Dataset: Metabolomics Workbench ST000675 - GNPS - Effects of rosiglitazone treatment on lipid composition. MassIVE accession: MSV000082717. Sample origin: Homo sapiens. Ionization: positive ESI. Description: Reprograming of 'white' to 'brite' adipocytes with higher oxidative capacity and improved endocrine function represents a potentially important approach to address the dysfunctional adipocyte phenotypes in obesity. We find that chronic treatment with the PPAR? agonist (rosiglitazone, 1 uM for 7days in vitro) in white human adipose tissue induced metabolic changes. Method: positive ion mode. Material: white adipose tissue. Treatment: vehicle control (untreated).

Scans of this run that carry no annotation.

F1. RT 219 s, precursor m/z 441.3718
MZ          Height (%)
=======================
335.136     7
383.320     100
423.337     16

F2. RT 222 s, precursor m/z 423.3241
MZ          Height (%)
=======================
121.106     1
172.978     1
214.990     9
215.006     2
258.988     1
319.038     11
340.183     4
361.035     4
363.225     3
381.242     3
381.268     1
423.323     100

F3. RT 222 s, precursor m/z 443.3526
MZ          Height (%)
=======================
172.976     30
203.066     16
234.986     9
322.952     10
382.998     100

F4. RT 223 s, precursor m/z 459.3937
MZ          Height (%)
=======================
59.062      26
69.045      4
69.054      8
221.115     12
338.979     11
339.035     15
355.037     11
426.317     4
459.395     100

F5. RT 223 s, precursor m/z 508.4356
MZ          Height (%)
=======================
88.113      1
118.121     18
151.093     5
283.273     5
408.270     9
435.224     21
445.380     15
463.290     13
463.373     3
467.356     16
491.282     23
508.428     100

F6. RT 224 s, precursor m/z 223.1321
MZ          Height (%)
=======================
62.934      5
62.984      7
65.040      7
120.059     19
121.029     20
134.900     10
137.056     12
145.062     2
149.024     91
162.985     5
177.054     6
177.068     5
205.124     100
223.136     77

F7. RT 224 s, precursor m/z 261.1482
MZ          Height (%)
=======================
98.975      100
99.980      15
139.013     10
140.001     14
140.964     13
141.004     16
156.988     14
158.997     35
159.035     37
160.005     7
160.035     28
177.078     29
200.056     23
201.028     8
201.059     20
203.066     7
226.143     17

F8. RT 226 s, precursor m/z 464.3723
MZ          Height (%)
=======================
74.098      39
165.092     41
341.021     2
341.032     5
343.016     17
423.331     19
429.074     3
429.092     6
429.370     60
446.272     5
447.113     2
447.278     10
447.367     11
447.392     10
464.379     100

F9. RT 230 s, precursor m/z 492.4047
MZ          Height (%)
=======================
59.070      2
60.081      2
100.110     4
101.110     10
102.128     89
149.029     2
251.046     23
307.112     27
325.193     2
354.995     3
363.170     90
369.015     8
372.249     7
383.026     3
383.077     3
391.272     7
393.243     3
397.080     7
399.069     2
411.097     26
419.233     62
432.044     7
457.180     6
457.365     2
475.190     5
475.298     100
490.784     3
492.405     84

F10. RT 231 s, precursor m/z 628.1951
MZ          Height (%)
=======================
73.048      2
207.032     9
223.062     23
241.075     3
265.017     2
266.999     24
281.050     21
297.083     8
341.018     20
355.069     96
371.102     100
429.087     14
445.119     30
593.154     10
611.171     3
628.194     67

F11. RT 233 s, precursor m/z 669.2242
MZ          Height (%)
=======================
59.064      34
219.169     11
279.088     12
500.960     3
544.959     17
564.865     20
564.943     11
606.986     6
669.233     100

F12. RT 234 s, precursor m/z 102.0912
MZ          Height (%)
=======================
58.068      9
60.048      98
60.084      20
74.098      7
102.093     100

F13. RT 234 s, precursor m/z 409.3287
MZ          Height (%)
=======================
57.075      1
84.085      1
128.953     2
149.025     37
150.027     18
167.036     6
279.153     3
280.171     1
348.993     2
392.286     31
409.330     100

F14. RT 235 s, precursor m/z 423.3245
MZ          Height (%)
=======================
81.074      5
149.091     13
149.130     9
165.090     58
203.183     8
205.122     30
208.089     5
423.325     100

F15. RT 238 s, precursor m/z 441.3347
MZ          Height (%)
=======================
100.118     9
128.958     3
320.957     16
381.227     17
383.302     23
396.981     18
423.359     37
441.337     100

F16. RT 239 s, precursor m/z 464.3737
MZ          Height (%)
=======================
74.099      57
207.032     7
207.060     2
223.061     15
223.077     3
267.003     14
281.054     24
297.074     3
297.086     8
341.015     12
355.068     52
429.109     14
447.141     3
464.374     100

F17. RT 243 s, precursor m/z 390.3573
MZ          Height (%)
=======================
57.073      2
95.084      2
111.047     3
113.047     2
129.053     5
130.060     3
131.059     3
149.026     2
243.185     5
260.199     4
261.194     4
307.182     3
309.274     3
311.294     100
326.296     2
341.298     2
348.991     5
349.060     7
355.323     14
373.328     60
390.355     16

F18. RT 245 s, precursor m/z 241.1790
MZ          Height (%)
=======================
59.066      3
87.050      4
98.976      100
98.996      2
116.990     5
140.002     76
140.037     7
140.076     3
158.994     5
158.998     19
159.035     8
180.895     7
180.978     62
181.029     5
196.972     3
199.145     8
200.060     18

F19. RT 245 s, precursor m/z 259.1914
MZ          Height (%)
=======================
60.051      6
98.976      89
101.112     10
128.956     28
129.056     7
136.118     8
138.968     14
140.070     6
157.103     3
157.965     3
157.979     15
158.011     100
158.043     3
176.022     13
181.021     10
198.982     7
199.042     7
200.092     3
200.125     57
200.162     3
224.096     4
224.168     28
240.988     32
241.162     4
242.134     18

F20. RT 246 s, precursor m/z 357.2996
MZ          Height (%)
=======================
62.062      32
88.114      38
111.045     43
130.886     78
213.117     79
234.927     36
237.006     84
253.040     22
339.277     100
340.187     44
340.241     75

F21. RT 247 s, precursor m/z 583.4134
MZ          Height (%)
=======================
95.052      2
95.087      1
123.119     1
133.096     4
171.118     1
175.148     1
183.115     2
197.140     2
209.139     2
219.174     1
223.147     2
283.212     3
295.203     3
350.220     4
351.239     1
351.264     2
379.262     3
413.280     17
415.298     6
445.205     1
463.025     3
479.167     4
491.355     13
502.348     5
503.350     9
521.193     8
523.062     1
523.121     8
523.290     4
539.283     9
548.411     3
565.333     6
565.400     12
565.434     5
566.419     29
583.414     100

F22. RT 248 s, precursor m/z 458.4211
MZ          Height (%)
=======================
88.114      46
109.104     5
163.150     8
167.139     8
173.129     4
398.049     12
398.280     26
405.368     20
423.367     31
440.365     16
441.381     13
458.415     100

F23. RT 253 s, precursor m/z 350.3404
MZ          Height (%)
=======================
81.087      1
86.097      3
88.110      2
93.074      1
98.987      2
112.072     4
113.062     3
124.054     3
151.097     1
166.104     1
184.185     1
185.953     1
195.109     2
207.157     7
208.148     6
209.097     2
230.030     3
246.011     2
249.167     3
254.993     1
265.229     2
266.255     1
267.167     1
267.223     3
286.904     2
290.067     1
305.104     1
308.169     2
315.150     1
318.185     3
332.994     2
333.011     1
333.029     2
333.228     3
333.264     3
350.342     100

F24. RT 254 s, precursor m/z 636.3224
MZ          Height (%)
=======================
533.208     2
589.292     12
619.287     100
619.432     10
636.331     8

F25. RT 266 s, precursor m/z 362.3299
MZ          Height (%)
=======================
84.081      1
236.087     9
279.220     2
302.003     7
345.260     8
362.326     100

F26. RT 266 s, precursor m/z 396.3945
MZ          Height (%)
=======================
59.063      100
109.106     2
117.071     7
155.111     3
239.149     3
292.261     14
338.356     10
396.395     100

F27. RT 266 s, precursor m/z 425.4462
MZ          Height (%)
=======================
59.072      2
88.074      19
88.114      100
133.099     11
165.092     12
327.284     8
425.452     44

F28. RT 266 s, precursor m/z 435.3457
MZ          Height (%)
=======================
125.061     30
263.161     43
305.199     62
318.949     63
331.043     16
352.205     100
417.347     36

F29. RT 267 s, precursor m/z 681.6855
MZ          Height (%)
=======================
327.089     9
344.348     49
496.251     8
621.314     100
621.441     3
663.457     6
664.444     3
664.477     18

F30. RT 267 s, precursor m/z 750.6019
MZ          Height (%)
=======================
184.075     7
413.266     100
690.309     2
750.597     22
